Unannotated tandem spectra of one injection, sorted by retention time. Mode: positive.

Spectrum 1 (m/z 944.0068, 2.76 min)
TOP, over 60%: 752.1513; 790.1970. HIGH, 25 to 60%: 872.0338.

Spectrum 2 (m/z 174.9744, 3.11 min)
TOP, over 60%: 116.0044. HIGH, 25 to 60%: 106.9991; 125.0092; 137.0001; 146.0058. MID, 5 to 25%: 97.9943; 117.0021; 156.9609; 158.9586; 174.9721.

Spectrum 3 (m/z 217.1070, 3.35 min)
TOP, over 60%: 217.1049. HIGH, 25 to 60%: 137.0012; 146.0056. MID, 5 to 25%: 97.9942; 106.9999; 116.0034; 116.9987; 137.9999; 147.0046; 176.0082.

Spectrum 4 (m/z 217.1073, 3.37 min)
TOP, over 60%: 146.0046. HIGH, 25 to 60%: 116.0038; 137.0004. MID, 5 to 25%: 127.0072; 137.9973; 147.0022; 157.0110; 159.0035; 176.0054; 215.1241.

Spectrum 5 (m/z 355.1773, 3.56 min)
TOP, over 60%: 353.1634. HIGH, 25 to 60%: 127.8654; 157.0493; 193.0839; 221.0789; 224.0909; 249.1211; 257.1418; 309.2076; 353.2205.

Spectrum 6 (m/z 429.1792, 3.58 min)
TOP, over 60%: 135.0438; 137.0961; 141.0510; 183.1149; 213.0719; 217.1127; 362.1734; 413.1967; 427.1981; 427.2070.

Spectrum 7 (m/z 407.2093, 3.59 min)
TOP, over 60%: 105.0688; 147.0800; 243.1415; 247.1250; 271.1339; 301.1689; 327.1522; 349.1753; 405.1423; 405.2000.

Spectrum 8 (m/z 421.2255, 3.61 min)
TOP, over 60%: 300.2780; 419.2047. HIGH, 25 to 60%: 137.0914; 231.1319; 360.2102; 381.6861; 405.1767; 418.2065; 419.1632; 419.2388.

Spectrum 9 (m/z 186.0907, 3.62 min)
TOP, over 60%: 127.0921; 163.1137. HIGH, 25 to 60%: 145.1043. MID, 5 to 25%: 99.0631; 100.0661; 159.0929; 161.0961; 164.1153; 181.1226; 186.0881.

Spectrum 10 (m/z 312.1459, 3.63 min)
TOP, over 60%: 149.0934; 164.1084; 196.0927; 197.1242; 222.1248; 238.1030; 268.1339; 310.1176; 310.1796; 310.2328.

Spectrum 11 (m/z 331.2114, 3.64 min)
TOP, over 60%: 331.2072. HIGH, 25 to 60%: 121.0617; 257.2228; 307.2086; 329.1639. MID, 5 to 25%: 105.0680; 121.0167; 160.0949; 186.0898; 243.2003.

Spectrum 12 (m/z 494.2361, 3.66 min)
TOP, over 60%: 151.1081; 157.1009; 187.1126; 315.1895; 347.1551; 349.1977; 492.2358. HIGH, 25 to 60%: 260.0821; 491.2680; 491.3199.

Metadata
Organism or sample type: Cyanobacteria
Acquired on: maXis
Study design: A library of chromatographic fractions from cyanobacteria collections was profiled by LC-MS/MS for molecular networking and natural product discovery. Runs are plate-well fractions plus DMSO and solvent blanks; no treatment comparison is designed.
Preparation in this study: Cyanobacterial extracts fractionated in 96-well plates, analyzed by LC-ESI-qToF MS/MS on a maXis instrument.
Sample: method: LC-ESI-qToF MS/MS, maXis
Data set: Cyanobacteria
